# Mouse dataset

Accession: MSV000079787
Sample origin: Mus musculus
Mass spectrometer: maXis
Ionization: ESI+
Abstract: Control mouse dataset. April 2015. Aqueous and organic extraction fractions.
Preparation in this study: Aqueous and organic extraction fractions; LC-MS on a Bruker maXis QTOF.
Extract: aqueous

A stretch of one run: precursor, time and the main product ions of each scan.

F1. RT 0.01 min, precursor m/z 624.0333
masses = [622.0292,540.0063,477.9895,393.9723];
heights = [100,14,6,4];

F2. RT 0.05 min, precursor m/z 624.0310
masses = [622.0289,540.0052,477.9861];
heights = [100,13,5];

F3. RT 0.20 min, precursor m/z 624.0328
masses = [622.0294,558.0158,540.0046,477.9897];
heights = [100,5,15,6];

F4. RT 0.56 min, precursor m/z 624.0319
masses = [622.0292,558.0168,540.0037,477.9880];
heights = [100,5,15,5];

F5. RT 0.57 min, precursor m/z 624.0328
masses = [622.0288,558.0157,540.0067,477.9854];
heights = [100,5,16,6];

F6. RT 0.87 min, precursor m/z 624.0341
masses = [622.0289,558.0154,540.0053,477.9895];
heights = [100,5,15,6];

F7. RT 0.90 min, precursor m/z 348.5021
masses = [329.0122,325.1429,324.0601,313.8451,306.8401,271.1756,269.0756,256.0125,252.1648,248.9232,248.0323,245.9367,237.9193,234.8899,224.0552,214.0613,199.9886,198.9992,193.0778,189.0860,184.9382,176.9791,170.9887,163.9686,163.8914,161.0906,148.0582,138.0463,137.8864,137.0458,136.0602,134.0318,126.0104,121.0622,119.0347,115.0829];
heights = [11,10,9,10,10,12,9,10,13,10,11,15,12,9,9,11,15,11,9,9,9,9,11,12,11,11,9,18,10,33,100,9,10,9,17,9];

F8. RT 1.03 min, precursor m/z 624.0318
masses = [622.0289,558.0150,540.0055,477.9905,475.9926];
heights = [100,4,12,6,4];

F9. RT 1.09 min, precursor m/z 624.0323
masses = [622.0285,558.0164,540.0049,477.9867];
heights = [100,5,13,5];

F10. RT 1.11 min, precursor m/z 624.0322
masses = [622.0291,558.0134,540.0048,477.9897];
heights = [100,5,14,5];

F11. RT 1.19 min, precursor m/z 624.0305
masses = [622.0289,558.0134,540.0048,477.9876];
heights = [100,6,17,6];

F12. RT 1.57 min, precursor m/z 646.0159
masses = [644.0072,631.2068,629.2533,599.5188,576.2943,557.8494,553.9734,543.9990,542.3477,518.4371,498.8811,495.1054,492.9555,480.4686,480.4337,466.4296,444.3506,440.8795,431.8539,424.9705,402.9763,402.3893,400.0333,395.9478,389.4129,387.2711,374.4161,365.9879,342.2394,329.1673,263.9453,230.0045,207.0295,166.1027,152.0564,138.0569];
heights = [100,8,8,9,8,10,9,8,7,7,11,7,8,11,8,7,7,11,9,9,8,10,8,7,7,9,9,8,7,8,8,9,7,8,9,10];

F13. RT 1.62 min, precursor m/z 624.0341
masses = [622.0289,558.0164,540.0066,477.9885];
heights = [100,5,15,6];

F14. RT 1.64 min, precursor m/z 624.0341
masses = [622.0298,540.0043,477.9905];
heights = [100,15,6];

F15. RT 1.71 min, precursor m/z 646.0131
masses = [644.0887,644.0056,620.8245,596.3701,569.0977,551.4000,537.0999,497.4201,496.1067,489.5413,483.8598,480.2199,480.0324,470.8370,462.4407,456.8639,454.8795,452.4251,445.9000,438.9093,431.3907,423.2245,420.0328,400.7023,396.4865,395.9715,392.4073,387.2283,384.4098,381.0497,352.9514,341.2240,298.9841,293.9365,268.0317,259.0598];
heights = [10,100,9,9,9,8,9,9,9,8,10,11,10,9,11,10,9,9,10,8,10,11,11,12,9,9,11,9,9,9,11,8,10,12,12,8];

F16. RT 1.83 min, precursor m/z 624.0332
masses = [622.0287,540.0054,477.9878];
heights = [100,12,5];

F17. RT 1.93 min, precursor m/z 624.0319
masses = [622.0286,558.0133,540.0054,477.9892,393.9699];
heights = [100,5,13,4,4];

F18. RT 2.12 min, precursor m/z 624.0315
masses = [622.0289,558.0161,540.0052,477.9874];
heights = [100,4,14,6];

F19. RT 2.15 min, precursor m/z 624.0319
masses = [622.0289,558.0156,540.0054,477.9888];
heights = [100,5,14,6];

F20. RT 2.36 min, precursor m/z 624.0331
masses = [622.0281,558.0157,540.0051,477.9885];
heights = [100,4,13,7];

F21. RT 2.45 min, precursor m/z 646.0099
masses = [646.0058,644.0089,603.1940,602.0556,561.1354,547.5001,540.0175,526.0645,515.1436,501.0574,489.2333,475.1005,463.9229,460.9485,452.4337,446.8547,445.9296,443.8391,443.3989,440.2322,439.6645,428.9761,425.3851,419.9147,403.4920,402.9605,376.9699,374.0389,371.3800,371.3225,364.9760,329.2216,288.9117,280.1033,162.0544,136.0600];
heights = [11,100,7,7,10,8,10,7,8,7,8,7,7,8,8,8,7,7,8,9,8,9,8,7,10,9,7,8,8,7,8,8,9,11,7,7];

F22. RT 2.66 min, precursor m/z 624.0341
masses = [622.0290,558.0162,540.0043,477.9884];
heights = [100,5,15,5];

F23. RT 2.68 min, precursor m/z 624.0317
masses = [622.0287,558.0156,540.0040,477.9881];
heights = [100,4,14,6];

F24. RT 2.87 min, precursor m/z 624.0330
masses = [622.0284,540.0067,477.9887,475.9924];
heights = [100,13,5,4];

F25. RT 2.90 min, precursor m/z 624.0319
masses = [622.0285,558.0152,540.0043,477.9890,393.9712];
heights = [100,4,14,5,4];

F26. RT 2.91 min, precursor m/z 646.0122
masses = [644.1077,644.0092,623.7390,622.0085,621.7226,609.2556,606.1205,553.4677,534.9206,531.1829,522.9468,514.5700,502.9034,483.5623,481.1888,460.2180,457.3449,417.3412,412.2825,396.1142,387.2520,378.1455,375.9080,374.0889,355.3260,321.2180,312.9536,300.0037,276.0609,243.1294,241.0793,237.1279,235.0424,232.9508,208.9958,120.0809];
heights = [13,100,9,7,7,8,7,8,7,7,10,8,7,10,9,7,9,10,7,7,7,7,7,7,12,9,8,8,7,8,7,7,8,8,13,9];

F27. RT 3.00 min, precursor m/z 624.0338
masses = [622.0291,540.0049,477.9872];
heights = [100,14,5];

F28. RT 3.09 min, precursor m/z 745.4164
masses = [745.4225,701.4070,684.5660,680.2197,660.2648,659.2962,654.9315,622.0398,615.8954,612.8857,601.3769,589.7737,581.5521,569.4966,568.4142,555.3326,541.7593,532.6077,531.1985,523.5431,509.1127,502.8408,498.2969,481.2706,444.7870,435.7794,412.2056,363.8931,363.0659,344.9288,288.9421,253.1654,243.1357,185.1005,129.0445,115.0829];
heights = [100,10,10,11,10,11,11,10,11,10,10,12,13,10,11,16,14,11,10,11,10,11,15,15,10,11,12,12,10,12,12,24,15,10,10,11];

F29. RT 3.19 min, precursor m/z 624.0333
masses = [622.0287,558.0157,540.0030,477.9877];
heights = [100,4,13,6];

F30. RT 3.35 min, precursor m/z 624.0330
masses = [622.0289,558.0138,540.0051,477.9886];
heights = [100,4,12,5];

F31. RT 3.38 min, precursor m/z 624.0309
masses = [622.0281,558.0135,540.0041,477.9889];
heights = [100,5,12,6];

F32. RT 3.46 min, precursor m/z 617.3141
masses = [606.0077,565.3089,558.9122,558.0203,540.0059,530.8087,515.1299,488.9651,480.5733,477.9912,475.9978,468.1763,459.2450,457.2213,450.0661,434.7372,432.4248,413.9754,394.4603,371.9939,351.9613,349.6837,338.6591,282.0287,268.9906,252.0256,239.1116,234.1309,198.0860,182.0856,174.0891,161.0804,136.0752,129.0965,113.0677,101.0718];
heights = [24,24,27,42,100,25,30,28,27,58,31,29,25,25,26,24,24,30,30,24,36,24,25,24,24,27,25,23,26,24,26,26,48,24,46,26];

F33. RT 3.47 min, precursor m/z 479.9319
masses = [473.0984,472.2416,462.2439,434.9780,422.0421,421.1063,387.9493,378.1144,364.0031,359.3741,359.0459,341.9413,341.4225,340.1000,336.9289,335.9068,334.8571,322.9753,304.1198,299.9625,293.9229,283.0555,258.1284,254.1470,251.0876,249.1241,246.1298,237.1370,224.9736,221.0031,214.1514,213.0868,209.1454,178.0556,136.0786,130.0525];
heights = [53,54,58,75,59,58,54,62,52,53,58,59,56,100,54,56,62,62,54,54,54,55,57,75,52,54,55,75,53,64,52,54,80,56,66,86];

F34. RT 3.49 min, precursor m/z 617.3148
masses = [598.2577,592.6485,574.3469,546.7741,540.0590,539.9985,539.5984,522.9288,518.9678,507.5560,489.7486,477.9881,464.7293,461.8335,458.3202,455.9850,451.9260,449.9861,442.9969,418.0450,415.9743,406.8894,371.7062,351.9454,339.1832,335.9179,311.9511,306.1084,303.1489,290.0123,266.9383,254.1091,252.0959,179.1089,131.0008,101.0702];
heights = [41,41,42,47,45,100,42,50,40,41,40,96,44,40,44,89,41,48,46,38,40,43,45,44,44,40,46,48,42,39,38,42,41,44,45,50];

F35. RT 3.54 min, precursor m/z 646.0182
masses = [644.1941,644.0106,604.0159,577.1934,571.2083,568.4623,553.1779,543.5123,542.0425,530.3096,528.5008,517.4910,510.1781,507.8611,498.2817,496.3422,493.2875,477.3681,465.4334,443.9065,420.3882,413.1260,411.0673,403.8482,390.9976,380.8559,367.8907,367.3104,335.9838,301.8959,298.9535,294.0290,283.9941,260.0255,216.1426,136.0765];
heights = [10,100,11,10,12,10,10,12,12,10,11,10,10,10,10,10,11,10,10,10,12,12,10,11,13,13,11,10,10,11,10,13,12,10,11,10];

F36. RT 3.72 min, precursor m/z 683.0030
masses = [671.3247,644.2897,631.2372,623.0219,622.0223,578.2599,558.0124,552.7518,549.3506,542.3156,534.2407,522.8787,509.2702,507.9775,507.3990,498.9111,493.9638,492.4168,477.9768,462.8820,456.0861,435.9293,434.3392,422.8768,421.3680,418.7329,401.0691,391.7022,378.9508,331.9465,323.1364,300.9110,209.0965,136.0785,129.1063,110.0666];
heights = [9,9,9,19,100,9,10,10,10,9,9,9,11,9,11,11,10,9,12,9,9,8,9,9,9,9,8,8,10,10,9,8,9,8,9,10];

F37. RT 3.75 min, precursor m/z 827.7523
masses = [819.4184,778.8804,745.3807,656.3679,619.3098,585.2460,544.2066,543.2742,442.2263,415.1669,369.1942,355.1618,344.1261,337.1497,313.1844,313.1492,295.1393,258.1452,244.1276,240.1331,227.0641,226.1185,217.0835,216.1328,213.0873,211.1415,209.0907,201.0858,187.0675,185.0913,184.1066,183.1478,129.1012,129.0629,106.0475,102.0538];
heights = [9,8,11,9,8,8,9,9,12,12,8,10,14,10,10,8,8,9,24,24,9,33,12,11,20,10,11,8,11,9,8,19,100,8,11,12];

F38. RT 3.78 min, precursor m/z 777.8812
masses = [749.7211,520.1984,502.1824,468.2114,462.1896,388.1542,387.1503,369.1409,358.1621,341.1432,317.1166,316.1129,304.1145,298.1077,288.1178,286.1379,286.1058,270.1051,259.1066,258.1080,245.0773,244.0906,227.0647,218.0780,217.0805,215.1046,201.0874,199.0711,189.0891,187.0698,171.1130,159.0750,143.1176,133.0608,129.1014,102.0571];
heights = [9,9,10,10,8,11,48,9,12,10,15,86,8,12,24,10,19,9,9,10,17,13,100,9,12,9,10,8,18,15,12,13,12,25,9,9];

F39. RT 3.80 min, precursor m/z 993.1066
masses = [973.1018,972.5059,944.8873,942.4435,935.9731,931.8651,904.4843,900.8035,831.9243,827.4326,822.6821,822.3967,819.6936,797.8861,774.1453,773.6304,755.3227,747.3961,724.6009,716.3102,660.2653,656.3453,491.2255,425.2334,415.1540,386.1798,344.2234,332.1218,244.1289,240.1354,227.0742,226.1189,217.0815,187.0635,130.1026,129.1010];
heights = [20,18,18,17,17,19,25,17,17,20,25,27,17,19,17,17,25,22,18,19,20,27,17,18,18,17,16,18,43,24,22,55,21,23,17,100];

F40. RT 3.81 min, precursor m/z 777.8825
masses = [775.4186,770.4172,486.2227,446.2157,405.1582,387.1487,357.2140,317.1163,316.1145,312.1193,289.1249,288.1177,286.1408,286.1035,262.1008,258.1084,245.0777,244.0916,240.1364,238.0861,228.0675,227.0661,217.0835,216.1074,215.1024,203.0626,187.0700,183.0779,171.0747,159.0753,157.0852,143.1173,133.0590,130.0505,129.1005,102.0502];
heights = [12,10,10,11,11,40,9,29,100,16,9,21,13,10,16,25,52,32,14,10,13,90,17,10,19,14,17,10,11,11,10,31,53,13,13,10];
